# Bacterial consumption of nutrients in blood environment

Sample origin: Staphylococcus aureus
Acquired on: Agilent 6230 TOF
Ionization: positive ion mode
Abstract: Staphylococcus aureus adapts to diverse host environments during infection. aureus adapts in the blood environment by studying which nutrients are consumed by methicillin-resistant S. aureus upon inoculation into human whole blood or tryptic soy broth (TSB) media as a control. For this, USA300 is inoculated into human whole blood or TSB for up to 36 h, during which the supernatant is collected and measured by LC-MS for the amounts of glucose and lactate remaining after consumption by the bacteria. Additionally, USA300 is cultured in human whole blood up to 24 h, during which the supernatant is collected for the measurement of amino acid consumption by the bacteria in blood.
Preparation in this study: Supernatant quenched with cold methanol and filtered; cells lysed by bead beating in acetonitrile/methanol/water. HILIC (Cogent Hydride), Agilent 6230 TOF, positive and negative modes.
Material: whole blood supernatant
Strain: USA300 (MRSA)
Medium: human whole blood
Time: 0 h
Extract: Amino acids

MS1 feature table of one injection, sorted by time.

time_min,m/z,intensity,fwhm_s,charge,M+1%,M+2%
1.10,333.297,1.8e4,10,-,-,-
1.10,239.178,1.7e4,6,-,-,-
1.10,292.205,1.7e4,7,-,-,-
1.10,604.490,1.2e4,5,-,-,-
1.10,321.237,1.1e4,7,-,-,-
1.12,264.095,4.9e4,4,-,-,-
1.12,217.184,4.7e4,9,-,-,-
1.12,463.241,4.2e4,6,-,-,-
1.12,325.220,3.9e4,7,-,-,-
1.12,291.214,3.2e4,6,-,-,-
1.12,227.199,2.8e4,5,-,-,-
1.12,310.313,1.5e4,7,-,-,-
1.13,728.481,4.5e4,6,-,-,-
1.13,336.326,3.5e4,10,-,-,-
1.13,111.117,3.3e4,6,-,-,-
1.13,244.195,2.7e4,6,-,-,-
1.13,230.181,2.4e4,7,-,-,-
1.13,144.123,2.1e4,9,-,-,-
1.13,170.153,2.1e4,4,-,-,-
1.13,526.272,1.9e4,7,-,-,-
1.13,325.317,1.4e4,9,-,-,-
1.15,351.221,3.4e4,9,-,-,-
1.15,435.251,2.5e4,7,-,-,-
1.15,127.112,2.5e4,20,-,-,-
1.15,326.311,1.7e4,6,-,-,-
1.15,417.238,1.5e4,4,-,-,-
1.17,318.149,3.7e4,8,-,-,-
1.17,132.105,3.4e4,8,-,-,-
1.17,348.278,2.9e4,6,-,-,-
1.17,411.195,2.5e4,9,-,-,-
1.18,452.193,4.4e4,4,-,-,-
1.18,655.250,4.3e4,5,-,-,-
1.18,322.085,4.1e4,6,-,-,-
1.18,340.133,3.8e4,6,-,-,-
1.18,349.264,3.2e4,6,-,-,-
1.18,349.175,3.0e4,8,-,-,-
1.18,362.253,2.8e4,5,-,-,-
1.18,823.225,2.7e4,15,1,44,-
1.18,453.203,2.5e4,8,-,-,-
1.18,482.405,2.3e4,10,-,-,-
1.18,769.156,2.1e4,14,-,-,-
1.18,209.098,1.7e4,7,-,-,-
1.18,375.160,1.6e4,5,-,-,-
1.18,323.176,1.5e4,4,-,-,-
1.18,879.289,1.4e4,7,-,-,-
1.20,250.185,4.5e4,5,-,-,-
1.20,155.052,4.5e4,16,-,-,-
1.20,197.118,3.4e4,14,-,-,-
1.20,99.003,2.7e4,17,-,-,-
1.20,344.069,2.6e4,7,-,-,-
1.20,641.242,2.4e4,4,-,-,-
1.20,521.280,2.1e4,5,-,-,-
1.20,108.042,2.1e4,10,-,-,-
1.20,406.332,2.0e4,27,-,-,-
1.20,583.270,1.6e4,7,-,-,-
1.20,110.060,1.6e4,12,-,-,-
1.20,673.311,1.5e4,4,-,-,-
1.20,540.333,1.4e4,6,-,-,-
1.20,430.311,1.3e4,7,-,-,-
1.20,881.336,1.3e4,7,-,-,-
1.22,166.094,2.9e4,7,-,-,-
1.22,879.640,2.8e4,6,-,-,-
1.22,108.082,2.7e4,32,-,-,-
1.22,614.486,2.2e4,7,-,-,-
1.22,310.192,2.0e4,10,-,-,-
1.22,522.444,1.9e4,5,-,-,-
1.22,237.002,1.9e4,11,-,-,-
1.22,165.146,1.7e4,9,-,-,-
1.22,252.976,1.6e4,11,-,-,-
1.22,187.227,1.5e4,5,-,-,-
1.22,308.137,1.4e4,15,-,-,-
1.23,249.211,4.1e4,7,-,-,-
1.23,189.206,2.8e4,9,-,-,-
1.23,87.088,2.6e4,33,-,-,-
1.23,201.048,2.1e4,7,-,-,-
1.23,80.948,2.0e4,8,-,-,-
1.23,358.985,1.8e4,11,-,-,-
1.23,127.558,1.6e4,6,-,-,-
1.23,685.435,1.5e4,12,-,-,-
1.23,115.122,1.5e4,5,-,-,-
1.23,78.024,1.5e4,7,-,-,-
1.23,169.088,1.3e4,5,-,-,-
1.25,473.322,3.3e4,4,-,-,-
1.25,144.984,2.6e4,9,-,-,-
1.25,305.164,2.2e4,5,-,-,-
1.25,476.317,2.0e4,10,-,-,-
1.25,726.460,1.9e4,20,-,-,-
1.25,701.381,1.4e4,9,-,-,-
1.25,140.032,1.4e4,13,-,-,-
1.27,664.332,4.2e4,8,-,-,-
1.27,183.085,4.1e4,7,-,-,-
1.27,312.232,3.7e4,8,-,-,-
1.27,857.273,3.6e4,6,-,-,-
1.27,680.480,3.6e4,14,1,44,-
1.27,132.101,3.5e4,4,-,-,-
1.27,210.116,2.8e4,11,-,-,-
1.27,458.385,1.9e4,20,-,-,-
1.27,285.160,1.8e4,10,-,-,-
1.27,587.275,1.8e4,34,-,-,-
1.27,215.131,1.6e4,4,-,-,-
1.27,90.087,1.6e4,33,-,-,-
1.27,474.134,1.5e4,5,-,-,-
1.27,389.147,1.3e4,7,-,-,-
1.27,376.185,1.3e4,6,-,-,-
1.27,462.213,1.2e4,16,-,-,-
1.27,578.364,1.2e4,8,-,-,-
1.27,431.222,1.1e4,9,-,-,-
1.28,472.155,4.7e4,7,-,-,-
1.28,670.257,4.6e4,7,-,-,-
1.28,394.352,4.1e4,23,-,-,-
1.28,145.124,2.9e4,19,-,-,-
1.28,478.303,2.4e4,5,-,-,-
1.28,78.091,2.3e4,21,-,-,-
1.28,446.210,1.9e4,7,-,-,-
1.28,400.146,1.7e4,6,-,-,-
1.28,488.136,1.7e4,5,-,-,-
1.28,322.186,1.6e4,21,-,-,-
1.28,309.160,1.6e4,11,-,-,-
1.28,319.148,1.6e4,4,-,-,-
1.28,168.120,1.6e4,9,-,-,-
1.28,541.240,1.6e4,5,-,-,-
1.28,165.106,1.5e4,7,-,-,-
1.28,509.248,1.4e4,7,-,-,-
1.28,365.186,1.4e4,10,-,-,-
1.28,542.216,1.2e4,5,-,-,-
1.28,749.307,1.2e4,8,-,-,-
1.28,104.102,1.1e4,11,-,-,-
1.30,378.200,4.6e4,8,1,31,-
1.30,267.150,2.8e4,11,-,-,-
1.30,356.219,1.9e4,9,-,-,-
1.30,412.185,1.9e4,7,-,-,-
1.30,793.333,1.9e4,17,1,65,-
1.30,624.331,1.5e4,11,-,-,-
1.30,227.167,1.4e4,12,-,-,-
1.32,316.137,4.9e4,8,-,-,-
1.32,538.369,3.9e4,11,-,-,-
1.32,466.322,3.5e4,9,-,-,-
1.32,553.376,2.9e4,21,-,-,-
1.32,644.565,2.6e4,17,1,49,-
1.32,792.342,2.4e4,7,-,-,-
1.32,109.101,2.1e4,19,-,-,-
1.32,113.099,1.9e4,14,-,-,-
1.32,354.129,1.7e4,12,-,-,-
1.32,504.286,1.3e4,4,-,-,-
1.33,277.123,3.2e4,11,-,-,-
1.33,532.437,3.0e4,14,-,-,-
1.33,497.168,2.3e4,4,-,-,-
1.33,475.171,1.9e4,7,-,-,-
1.33,515.415,1.4e4,20,-,-,-
1.33,359.180,9.2e3,4,-,-,-
1.35,372.181,3.0e4,7,-,-,-
1.35,499.207,2.1e4,6,-,-,-
1.35,541.237,1.3e4,35,-,-,-
1.35,606.307,1.2e4,5,-,-,-
1.35,502.236,9.8e3,4,-,-,-
1.36,769.353,4.2e4,6,1,55,-
1.36,523.209,4.2e4,7,1,33,-
1.36,342.207,4.2e4,7,-,-,-
1.36,364.190,4.0e4,6,-,-,-
1.36,380.159,3.6e4,4,-,-,-
1.36,358.170,3.4e4,4,-,-,-
1.36,501.221,3.1e4,8,-,-,-
1.36,645.322,2.8e4,6,-,-,-
1.36,493.234,2.3e4,6,-,-,-
1.36,218.106,1.7e4,16,-,-,-
1.36,785.329,1.6e4,4,-,-,-
1.36,246.142,1.5e4,7,-,-,-
1.36,509.222,1.3e4,6,-,-,-
1.36,661.301,1.1e4,5,-,-,-
1.36,191.115,1.0e4,13,-,-,-
1.36,608.273,9.9e3,4,-,-,-
1.36,524.384,8.6e3,10,-,-,-
1.38,189.202,2.1e4,6,-,-,-
1.38,451.191,2.0e4,8,-,-,-
1.38,164.136,1.1e4,10,-,-,-
1.38,648.309,8.9e3,6,-,-,-
1.40,328.186,1.8e4,4,-,-,-
1.40,185.130,1.7e4,15,-,-,-
1.40,880.646,1.5e4,4,-,-,-
1.40,457.234,1.5e4,17,-,-,-
1.40,358.272,1.2e4,4,-,-,-
1.40,385.293,1.1e4,4,-,-,-
1.41,336.161,1.3e4,4,-,-,-
1.41,98.094,1.0e4,23,-,-,-
1.41,558.294,8.4e3,5,-,-,-
1.43,181.142,1.8e4,9,-,-,-
1.43,314.176,1.6e4,20,-,-,-
1.43,516.415,8.4e3,5,-,-,-
1.45,90.060,2.1e4,30,-,-,-
1.45,76.046,1.5e4,25,-,-,-
1.45,461.180,1.0e4,5,-,-,-
1.45,421.353,9.4e3,6,-,-,-
1.45,783.497,7.9e3,9,-,-,-
1.46,269.105,4.2e4,11,-,-,-
1.46,245.081,3.9e4,9,-,-,-
1.46,666.689,3.9e4,10,1,45,-
1.46,279.162,3.0e4,11,-,-,-
1.46,559.519,2.4e4,25,1,49,-
1.46,159.082,2.0e4,5,-,-,-
1.46,565.572,1.9e4,8,-,-,-
1.46,226.180,1.5e4,5,-,-,-
1.46,342.337,1.5e4,9,-,-,-
1.46,280.265,1.4e4,25,-,-,-
1.46,279.210,1.3e4,5,-,-,-
1.46,336.323,1.3e4,26,-,-,-
1.46,207.165,9.5e3,9,-,-,-
1.46,407.337,9.4e3,10,-,-,-
1.46,588.327,7.8e3,4,-,-,-
1.48,236.121,3.2e4,6,-,-,-
1.48,199.181,2.8e4,23,-,-,-
1.48,317.143,1.8e4,6,-,-,-
1.48,694.720,1.5e4,7,-,-,-
1.48,587.549,9.8e3,12,-,-,-
1.48,453.219,9.7e3,9,-,-,-
1.48,465.381,8.8e3,6,-,-,-
1.50,55.052,4.1e4,25,-,-,-
1.50,487.363,2.6e4,24,-,-,-
1.50,216.196,2.3e4,23,-,-,-
1.50,531.390,2.1e4,17,-,-,-
1.50,152.143,1.9e4,12,-,-,-
1.50,218.153,1.7e4,22,-,-,-
1.50,570.458,1.5e4,20,-,-,-
1.50,513.500,1.5e4,24,-,-,-
1.50,517.366,1.3e4,18,-,-,-
1.50,175.170,1.2e4,6,-,-,-
1.50,598.274,1.1e4,19,-,-,-
1.51,176.096,4.8e4,6,-,-,-
1.51,473.108,3.5e4,20,1,27,-
1.51,149.122,2.9e4,26,-,-,-
1.51,528.410,1.6e4,33,-,-,-
1.51,472.113,1.5e4,14,-,-,-
1.51,400.137,1.3e4,8,-,-,-
1.51,506.392,1.3e4,8,-,-,-
1.51,473.346,1.3e4,21,-,-,-
1.51,156.138,1.3e4,14,-,-,-
1.51,561.398,1.3e4,15,-,-,-
1.51,255.100,1.3e4,17,-,-,-
1.51,416.050,1.2e4,15,-,-,-
1.51,443.235,1.0e4,8,-,-,-
1.51,542.209,9.9e3,13,-,-,-
1.51,501.375,9.8e3,17,-,-,-
1.51,138.089,9.2e3,12,-,-,-
1.51,547.367,8.9e3,5,-,-,-
1.51,503.344,8.2e3,15,-,-,-
1.53,605.145,4.6e4,12,1,27,-
1.53,269.189,4.0e4,16,-,-,-
1.53,163.129,3.9e4,13,-,-,-
1.53,252.176,3.4e4,17,-,-,-
1.53,389.256,3.1e4,6,-,-,-
1.53,110.095,3.0e4,7,-,-,-
1.53,270.318,2.7e4,5,-,-,-
1.53,364.190,2.4e4,6,-,-,-
1.53,486.115,2.2e4,11,-,-,-
1.53,447.302,2.1e4,4,-,-,-
1.53,302.184,2.0e4,7,-,-,-
1.53,466.328,2.0e4,7,-,-,-
1.53,406.213,1.6e4,4,-,-,-
1.53,202.113,1.5e4,17,-,-,-
1.53,445.085,1.4e4,6,-,-,-
1.53,296.143,1.2e4,13,-,-,-
1.53,166.105,1.2e4,19,-,-,-
1.53,390.254,1.1e4,5,-,-,-
1.53,474.342,1.1e4,6,-,-,-
1.53,365.197,9.9e3,6,-,-,-
1.53,397.227,9.5e3,9,-,-,-
1.53,460.319,9.2e3,6,-,-,-
1.53,310.315,8.7e3,8,-,-,-
1.53,677.341,8.2e3,18,-,-,-
1.53,140.111,7.9e3,4,-,-,-
1.55,242.287,4.2e4,7,-,-,-
1.55,251.189,3.6e4,7,-,-,-
1.55,331.213,3.6e4,7,-,-,-
1.55,298.345,2.9e4,5,-,-,-
1.55,314.307,2.2e4,15,-,-,-
1.55,228.269,1.9e4,8,-,-,-
1.55,300.294,1.9e4,8,-,-,-
1.55,430.386,1.7e4,7,-,-,-
1.55,452.377,1.6e4,9,-,-,-
1.55,210.118,1.4e4,5,-,-,-
1.55,269.253,1.3e4,9,-,-,-
1.55,299.305,1.3e4,7,-,-,-
1.55,342.050,1.2e4,4,-,-,-
1.55,418.366,1.1e4,7,-,-,-
1.55,493.022,1.1e4,8,-,-,-
1.55,413.295,1.0e4,7,-,-,-
1.55,157.168,9.1e3,9,-,-,-
1.55,358.360,8.9e3,4,-,-,-
1.55,327.213,8.8e3,9,-,-,-
1.56,287.229,4.0e4,7,-,-,-
1.56,230.250,2.9e4,9,-,-,-
1.56,179.161,2.7e4,25,-,-,-
1.56,312.365,2.6e4,8,-,-,-
1.56,182.191,2.4e4,12,-,-,-
1.56,288.288,2.4e4,9,-,-,-
1.56,200.238,2.1e4,10,-,-,-
1.56,422.327,1.8e4,7,-,-,-
1.56,308.135,1.8e4,12,-,-,-
1.56,319.161,1.7e4,8,-,-,-
1.56,351.350,1.5e4,8,-,-,-
1.56,514.304,1.5e4,5,-,-,-
1.56,273.262,1.4e4,10,-,-,-
1.56,207.173,1.2e4,8,-,-,-
1.56,430.049,1.0e4,6,-,-,-
1.56,352.154,8.0e3,11,-,-,-
1.56,291.270,8.0e3,6,-,-,-
1.58,215.131,3.8e4,5,-,-,-
1.58,93.091,3.5e4,26,-,-,-
1.58,398.331,2.7e4,8,-,-,-
1.58,181.143,2.5e4,7,-,-,-
1.58,267.259,2.3e4,10,-,-,-
1.58,53.003,1.9e4,25,-,-,-
1.58,193.149,1.8e4,14,-,-,-
1.58,429.208,1.6e4,4,-,-,-
1.58,144.172,1.5e4,17,-,-,-
1.58,376.267,1.1e4,4,-,-,-
1.58,235.206,1.1e4,15,-,-,-
1.58,192.162,1.0e4,6,-,-,-
1.58,434.311,9.2e3,6,-,-,-
1.58,174.182,8.3e3,10,-,-,-
1.60,161.134,3.4e4,22,-,-,-
1.60,399.312,3.4e4,13,-,-,-
1.60,372.317,2.9e4,9,-,-,-
1.60,354.987,2.5e4,12,-,-,-
1.60,71.050,2.2e4,38,-,-,-
1.60,256.294,1.9e4,5,-,-,-
1.60,457.350,1.5e4,13,-,-,-
1.60,141.135,1.4e4,14,-,-,-
1.60,128.105,1.1e4,18,-,-,-
1.61,177.149,4.4e4,26,-,-,-
1.61,70.066,2.8e4,28,-,-,-
1.61,394.342,2.6e4,5,-,-,-
1.61,150.128,2.5e4,29,-,-,-
1.61,136.113,2.5e4,21,-,-,-
1.61,242.120,2.1e4,9,-,-,-
1.61,370.299,1.8e4,6,-,-,-
1.61,151.124,1.7e4,13,-,-,-
1.61,280.150,1.6e4,9,-,-,-
1.61,392.285,1.1e4,8,-,-,-
1.61,86.061,1.1e4,24,-,-,-
1.61,713.092,1.1e4,16,-,-,-
1.61,159.155,1.1e4,11,-,-,-
1.61,521.441,9.1e3,7,-,-,-
1.61,645.561,8.1e3,6,-,-,-
1.61,360.983,8.0e3,6,-,-,-
1.63,214.255,4.8e4,12,1,17,-
1.63,172.131,3.2e4,9,-,-,-
1.63,77.072,3.0e4,8,-,-,-
1.63,302.307,2.9e4,7,-,-,-
1.63,115.088,2.5e4,10,-,-,-
1.63,87.055,2.0e4,11,-,-,-
1.63,155.119,1.9e4,9,-,-,-
1.63,91.075,1.4e4,26,-,-,-
1.63,718.350,1.4e4,32,-,-,-
1.63,879.285,1.3e4,21,-,-,-
1.63,506.474,1.3e4,25,-,-,-
1.63,358.985,1.3e4,21,-,-,-
1.63,711.095,1.2e4,17,-,-,-
1.63,479.289,1.2e4,5,-,-,-
1.63,142.105,1.1e4,5,-,-,-
1.63,430.318,9.2e3,17,-,-,-
1.63,460.311,8.3e3,7,-,-,-
1.63,542.223,8.2e3,6,-,-,-
1.65,496.306,4.4e4,15,-,-,-
1.65,825.217,3.2e4,19,-,-,-
1.65,444.339,1.4e4,14,-,-,-
1.65,540.212,1.3e4,23,-,-,-
1.65,596.377,1.2e4,21,-,-,-
1.65,660.313,1.1e4,30,1,68,-
1.65,515.425,1.1e4,9,-,-,-
1.65,667.691,1.1e4,7,-,-,-
1.65,770.157,1.0e4,16,-,-,-
1.65,213.096,9.7e3,10,-,-,-
1.65,58.006,9.5e3,16,-,-,-
1.65,695.307,9.2e3,5,-,-,-
1.65,415.288,8.6e3,5,-,-,-
1.65,771.152,8.5e3,10,-,-,-
1.65,694.720,8.3e3,7,-,-,-
1.65,385.351,8.0e3,8,-,-,-
1.66,482.277,4.8e4,18,1,32,-
1.66,124.085,4.7e4,35,-,-,-
1.66,98.984,4.3e4,11,-,-,-
1.66,231.103,4.1e4,9,-,-,-
1.66,132.133,4.0e4,8,-,-,-
1.66,274.276,3.1e4,8,-,-,-
1.66,236.121,2.6e4,5,-,-,-
1.66,305.166,1.5e4,22,-,-,-
1.66,768.160,1.2e4,17,-,-,-
1.66,144.982,9.7e3,7,-,-,-
1.66,827.216,9.7e3,18,-,-,-
1.66,157.130,8.9e3,12,-,-,-
1.68,458.378,1.9e4,18,-,-,-
1.68,426.218,1.4e4,18,-,-,-
1.68,187.080,1.2e4,7,-,-,-
1.68,440.240,1.1e4,9,-,-,-
1.68,198.057,8.6e3,7,-,-,-
1.70,245.085,3.9e4,5,-,-,-
1.70,468.112,1.8e4,18,-,-,-
1.70,303.128,1.6e4,5,-,-,-
1.70,289.148,1.6e4,6,-,-,-
1.70,137.109,1.2e4,5,-,-,-
